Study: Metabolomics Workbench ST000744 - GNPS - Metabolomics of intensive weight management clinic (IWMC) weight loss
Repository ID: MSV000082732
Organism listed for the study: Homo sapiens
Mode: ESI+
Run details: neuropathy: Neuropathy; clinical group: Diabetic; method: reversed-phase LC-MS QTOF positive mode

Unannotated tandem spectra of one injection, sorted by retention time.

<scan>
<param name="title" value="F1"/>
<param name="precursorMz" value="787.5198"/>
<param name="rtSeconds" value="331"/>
<ms2>
<ion mz="754.5288" intensity="16"/>
<ion mz="753.5239" intensity="16"/>
<ion mz="749.5424" intensity="16"/>
<ion mz="730.5412" intensity="34"/>
<ion mz="729.5972" intensity="62"/>
<ion mz="729.5665" intensity="48"/>
<ion mz="729.5084" intensity="16"/>
<ion mz="728.4419" intensity="32"/>
<ion mz="727.5110" intensity="28"/>
<ion mz="668.4220" intensity="19"/>
<ion mz="646.4910" intensity="68"/>
<ion mz="602.5216" intensity="27"/>
<ion mz="362.2789" intensity="34"/>
<ion mz="184.0719" intensity="100"/>
</ms2>
</scan>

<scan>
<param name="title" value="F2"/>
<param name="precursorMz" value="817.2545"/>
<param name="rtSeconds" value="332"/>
<ms2>
<ion mz="817.2585" intensity="8"/>
<ion mz="800.5191" intensity="4"/>
<ion mz="759.5764" intensity="3"/>
<ion mz="730.5374" intensity="100"/>
<ion mz="219.1746" intensity="6"/>
<ion mz="184.0726" intensity="12"/>
</ms2>
</scan>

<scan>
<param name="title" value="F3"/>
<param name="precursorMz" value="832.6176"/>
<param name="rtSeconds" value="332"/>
<ms2>
<ion mz="774.5670" intensity="100"/>
<ion mz="753.5251" intensity="4"/>
<ion mz="752.5280" intensity="4"/>
<ion mz="732.5608" intensity="4"/>
<ion mz="731.5432" intensity="27"/>
<ion mz="730.5544" intensity="5"/>
<ion mz="687.4950" intensity="6"/>
<ion mz="687.4708" intensity="7"/>
<ion mz="592.4014" intensity="6"/>
<ion mz="184.0735" intensity="27"/>
</ms2>
</scan>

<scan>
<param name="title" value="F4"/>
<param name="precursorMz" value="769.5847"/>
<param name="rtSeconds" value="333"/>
<ms2>
<ion mz="769.5751" intensity="100"/>
<ion mz="767.0359" intensity="1"/>
<ion mz="711.5319" intensity="1"/>
<ion mz="710.5086" intensity="2"/>
<ion mz="710.4245" intensity="15"/>
<ion mz="709.4059" intensity="2"/>
<ion mz="586.5171" intensity="3"/>
<ion mz="586.4317" intensity="1"/>
<ion mz="586.4094" intensity="1"/>
<ion mz="311.3167" intensity="1"/>
<ion mz="185.0765" intensity="1"/>
<ion mz="184.0721" intensity="16"/>
<ion mz="162.9558" intensity="1"/>
</ms2>
</scan>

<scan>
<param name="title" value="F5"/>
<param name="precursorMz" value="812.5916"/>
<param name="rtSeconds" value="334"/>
<ms2>
<ion mz="812.5895" intensity="47"/>
<ion mz="754.5383" intensity="100"/>
<ion mz="184.0724" intensity="12"/>
</ms2>
</scan>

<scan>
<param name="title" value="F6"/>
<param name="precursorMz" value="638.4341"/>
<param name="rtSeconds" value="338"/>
<ms2>
<ion mz="638.4347" intensity="20"/>
<ion mz="621.3093" intensity="100"/>
<ion mz="565.2484" intensity="17"/>
<ion mz="509.1883" intensity="20"/>
<ion mz="453.1215" intensity="5"/>
<ion mz="335.1758" intensity="4"/>
</ms2>
</scan>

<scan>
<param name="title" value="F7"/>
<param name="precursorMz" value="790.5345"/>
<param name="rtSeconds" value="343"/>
<ms2>
<ion mz="781.5612" intensity="9"/>
<ion mz="780.5594" intensity="21"/>
<ion mz="779.5086" intensity="10"/>
<ion mz="778.5363" intensity="100"/>
<ion mz="757.5601" intensity="22"/>
<ion mz="756.5568" intensity="10"/>
<ion mz="743.4607" intensity="13"/>
<ion mz="732.5550" intensity="24"/>
<ion mz="731.4734" intensity="16"/>
<ion mz="719.4686" intensity="13"/>
<ion mz="703.5747" intensity="43"/>
<ion mz="601.5359" intensity="10"/>
<ion mz="595.4651" intensity="13"/>
<ion mz="184.0717" intensity="45"/>
</ms2>
</scan>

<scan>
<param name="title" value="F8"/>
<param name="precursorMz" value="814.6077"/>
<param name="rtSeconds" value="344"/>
<ms2>
<ion mz="814.6055" intensity="28"/>
<ion mz="756.5555" intensity="100"/>
<ion mz="184.0732" intensity="11"/>
</ms2>
</scan>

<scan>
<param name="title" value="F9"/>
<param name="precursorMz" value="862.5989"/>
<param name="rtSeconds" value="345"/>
<ms2>
<ion mz="844.6157" intensity="50"/>
<ion mz="804.5546" intensity="100"/>
<ion mz="802.5506" intensity="11"/>
<ion mz="780.5605" intensity="3"/>
<ion mz="682.5617" intensity="5"/>
<ion mz="538.5187" intensity="10"/>
<ion mz="520.5097" intensity="43"/>
<ion mz="502.4949" intensity="5"/>
<ion mz="264.2698" intensity="9"/>
<ion mz="184.0732" intensity="9"/>
</ms2>
</scan>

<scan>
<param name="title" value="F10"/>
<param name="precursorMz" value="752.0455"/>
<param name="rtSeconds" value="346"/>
<ms2>
<ion mz="725.5477" intensity="97"/>
<ion mz="705.6005" intensity="19"/>
<ion mz="705.5605" intensity="11"/>
<ion mz="704.5978" intensity="15"/>
<ion mz="704.5649" intensity="35"/>
<ion mz="703.5839" intensity="10"/>
<ion mz="703.5724" intensity="10"/>
<ion mz="693.4603" intensity="11"/>
<ion mz="666.5226" intensity="9"/>
<ion mz="666.4787" intensity="38"/>
<ion mz="595.4911" intensity="26"/>
<ion mz="542.4959" intensity="27"/>
<ion mz="185.0770" intensity="12"/>
<ion mz="184.0756" intensity="100"/>
</ms2>
</scan>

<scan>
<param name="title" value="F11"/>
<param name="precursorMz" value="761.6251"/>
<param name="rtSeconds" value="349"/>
<ms2>
<ion mz="761.6226" intensity="20"/>
<ion mz="703.5775" intensity="100"/>
<ion mz="184.0738" intensity="23"/>
</ms2>
</scan>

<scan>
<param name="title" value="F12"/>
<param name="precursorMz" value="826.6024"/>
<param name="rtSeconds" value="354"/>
<ms2>
<ion mz="826.5958" intensity="100"/>
<ion mz="768.5536" intensity="84"/>
<ion mz="184.0732" intensity="15"/>
</ms2>
</scan>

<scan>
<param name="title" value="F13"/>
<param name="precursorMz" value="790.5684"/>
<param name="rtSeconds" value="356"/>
<ms2>
<ion mz="752.5753" intensity="9"/>
<ion mz="751.5707" intensity="13"/>
<ion mz="732.5509" intensity="66"/>
<ion mz="731.4656" intensity="25"/>
<ion mz="692.4907" intensity="3"/>
<ion mz="649.5100" intensity="7"/>
<ion mz="627.5325" intensity="4"/>
<ion mz="607.4686" intensity="20"/>
<ion mz="605.5369" intensity="4"/>
<ion mz="404.3892" intensity="40"/>
<ion mz="369.3506" intensity="100"/>
<ion mz="184.0714" intensity="25"/>
</ms2>
</scan>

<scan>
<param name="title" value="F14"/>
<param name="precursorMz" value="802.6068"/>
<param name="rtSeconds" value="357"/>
<ms2>
<ion mz="744.5558" intensity="100"/>
<ion mz="743.4626" intensity="22"/>
<ion mz="619.4702" intensity="18"/>
<ion mz="219.1734" intensity="5"/>
<ion mz="184.0728" intensity="12"/>
</ms2>
</scan>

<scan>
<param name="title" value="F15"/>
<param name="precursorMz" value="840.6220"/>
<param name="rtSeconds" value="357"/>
<ms2>
<ion mz="840.6198" intensity="28"/>
<ion mz="782.5689" intensity="100"/>
<ion mz="184.0725" intensity="11"/>
</ms2>
</scan>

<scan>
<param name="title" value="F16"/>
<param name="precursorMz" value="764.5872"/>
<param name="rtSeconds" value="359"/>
<ms2>
<ion mz="751.5765" intensity="5"/>
<ion mz="706.5404" intensity="54"/>
<ion mz="623.5033" intensity="100"/>
<ion mz="579.5378" intensity="4"/>
<ion mz="337.2732" intensity="8"/>
<ion mz="184.0726" intensity="31"/>
</ms2>
</scan>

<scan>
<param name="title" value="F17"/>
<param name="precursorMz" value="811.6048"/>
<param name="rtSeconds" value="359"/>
<ms2>
<ion mz="811.5941" intensity="100"/>
<ion mz="804.5515" intensity="3"/>
<ion mz="782.5806" intensity="3"/>
<ion mz="753.5528" intensity="2"/>
<ion mz="752.5687" intensity="1"/>
<ion mz="751.5731" intensity="37"/>
<ion mz="692.5153" intensity="2"/>
<ion mz="692.4916" intensity="4"/>
<ion mz="670.5152" intensity="2"/>
<ion mz="627.5645" intensity="1"/>
<ion mz="627.5349" intensity="2"/>
<ion mz="568.5033" intensity="3"/>
<ion mz="185.0745" intensity="2"/>
<ion mz="184.0725" intensity="9"/>
</ms2>
</scan>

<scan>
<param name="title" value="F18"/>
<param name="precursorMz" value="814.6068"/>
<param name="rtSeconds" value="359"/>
<ms2>
<ion mz="756.5552" intensity="100"/>
<ion mz="629.5438" intensity="11"/>
<ion mz="184.0723" intensity="16"/>
</ms2>
</scan>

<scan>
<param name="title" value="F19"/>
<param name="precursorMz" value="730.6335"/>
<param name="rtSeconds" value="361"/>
<ms2>
<ion mz="712.5775" intensity="6"/>
<ion mz="185.0763" intensity="21"/>
<ion mz="184.0733" intensity="100"/>
</ms2>
</scan>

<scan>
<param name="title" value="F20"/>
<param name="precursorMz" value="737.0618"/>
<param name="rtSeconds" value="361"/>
<ms2>
<ion mz="737.0547" intensity="94"/>
<ion mz="734.5580" intensity="38"/>
<ion mz="677.5013" intensity="6"/>
<ion mz="522.5295" intensity="22"/>
<ion mz="187.0814" intensity="10"/>
<ion mz="186.0814" intensity="63"/>
<ion mz="186.0702" intensity="10"/>
<ion mz="185.0784" intensity="75"/>
<ion mz="184.0715" intensity="100"/>
</ms2>
</scan>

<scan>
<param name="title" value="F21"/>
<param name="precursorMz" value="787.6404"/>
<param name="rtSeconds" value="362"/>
<ms2>
<ion mz="785.0970" intensity="9"/>
<ion mz="729.5886" intensity="100"/>
<ion mz="728.4791" intensity="4"/>
<ion mz="728.4410" intensity="12"/>
<ion mz="472.2471" intensity="4"/>
<ion mz="186.0796" intensity="4"/>
<ion mz="185.0773" intensity="4"/>
<ion mz="184.0753" intensity="43"/>
</ms2>
</scan>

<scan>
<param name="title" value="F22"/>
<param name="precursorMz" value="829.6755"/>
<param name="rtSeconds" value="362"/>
<ms2>
<ion mz="771.5717" intensity="7"/>
<ion mz="770.4831" intensity="100"/>
<ion mz="769.4810" intensity="9"/>
<ion mz="646.4910" intensity="78"/>
<ion mz="645.4868" intensity="11"/>
<ion mz="624.5077" intensity="9"/>
<ion mz="184.0731" intensity="5"/>
</ms2>
</scan>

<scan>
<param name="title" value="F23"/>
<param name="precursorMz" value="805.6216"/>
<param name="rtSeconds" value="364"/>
<ms2>
<ion mz="805.6199" intensity="100"/>
<ion mz="803.9946" intensity="2"/>
<ion mz="782.5664" intensity="2"/>
<ion mz="746.4756" intensity="3"/>
<ion mz="622.4875" intensity="3"/>
<ion mz="184.0732" intensity="56"/>
</ms2>
</scan>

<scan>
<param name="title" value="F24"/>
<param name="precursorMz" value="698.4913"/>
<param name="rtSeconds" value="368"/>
<ms2>
<ion mz="681.4752" intensity="100"/>
<ion mz="547.4086" intensity="4"/>
<ion mz="119.0855" intensity="15"/>
</ms2>
</scan>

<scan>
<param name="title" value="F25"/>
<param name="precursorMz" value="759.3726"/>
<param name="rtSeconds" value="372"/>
<ms2>
<ion mz="757.1536" intensity="16"/>
<ion mz="497.3428" intensity="4"/>
<ion mz="496.3380" intensity="3"/>
<ion mz="185.0744" intensity="38"/>
<ion mz="184.9615" intensity="5"/>
<ion mz="184.0721" intensity="100"/>
<ion mz="124.9994" intensity="10"/>
<ion mz="86.0969" intensity="4"/>
</ms2>
</scan>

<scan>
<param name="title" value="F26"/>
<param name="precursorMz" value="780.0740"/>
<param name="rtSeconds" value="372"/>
<ms2>
<ion mz="760.5778" intensity="49"/>
<ion mz="759.5736" intensity="100"/>
<ion mz="758.5712" intensity="62"/>
<ion mz="721.4792" intensity="40"/>
<ion mz="597.4857" intensity="28"/>
<ion mz="575.5003" intensity="8"/>
<ion mz="185.0757" intensity="4"/>
<ion mz="184.0725" intensity="41"/>
<ion mz="146.9806" intensity="3"/>
</ms2>
</scan>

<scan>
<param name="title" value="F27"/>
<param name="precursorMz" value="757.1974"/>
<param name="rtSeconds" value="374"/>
<ms2>
<ion mz="496.3264" intensity="3"/>
<ion mz="185.0734" intensity="14"/>
<ion mz="184.0726" intensity="100"/>
</ms2>
</scan>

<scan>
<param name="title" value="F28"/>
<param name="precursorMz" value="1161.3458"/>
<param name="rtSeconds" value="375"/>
<ms2>
<ion mz="1161.3447" intensity="89"/>
<ion mz="806.5631" intensity="24"/>
<ion mz="805.5532" intensity="33"/>
<ion mz="804.5536" intensity="35"/>
<ion mz="784.5692" intensity="12"/>
<ion mz="783.5684" intensity="38"/>
<ion mz="782.5656" intensity="87"/>
<ion mz="781.5519" intensity="79"/>
<ion mz="780.5493" intensity="97"/>
<ion mz="759.6218" intensity="6"/>
<ion mz="759.5678" intensity="39"/>
<ion mz="758.5670" intensity="100"/>
<ion mz="621.4954" intensity="6"/>
<ion mz="184.0726" intensity="14"/>
</ms2>
</scan>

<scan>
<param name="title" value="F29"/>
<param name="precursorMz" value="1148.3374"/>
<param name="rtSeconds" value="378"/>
<ms2>
<ion mz="1148.3394" intensity="50"/>
<ion mz="808.5870" intensity="10"/>
<ion mz="781.5724" intensity="5"/>
<ion mz="781.5435" intensity="10"/>
<ion mz="780.5509" intensity="100"/>
<ion mz="759.5681" intensity="12"/>
<ion mz="758.5697" intensity="78"/>
<ion mz="721.4846" intensity="5"/>
<ion mz="184.0750" intensity="5"/>
</ms2>
</scan>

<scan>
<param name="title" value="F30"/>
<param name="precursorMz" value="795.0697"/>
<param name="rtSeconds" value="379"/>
<ms2>
<ion mz="795.0731" intensity="32"/>
<ion mz="787.5900" intensity="17"/>
<ion mz="786.5932" intensity="25"/>
<ion mz="785.5845" intensity="29"/>
<ion mz="784.5844" intensity="100"/>
<ion mz="783.5651" intensity="12"/>
<ion mz="782.5685" intensity="17"/>
<ion mz="781.5485" intensity="35"/>
<ion mz="780.5611" intensity="36"/>
<ion mz="759.5651" intensity="26"/>
<ion mz="758.5715" intensity="32"/>
<ion mz="747.5004" intensity="6"/>
<ion mz="185.0764" intensity="10"/>
<ion mz="184.0735" intensity="67"/>
</ms2>
</scan>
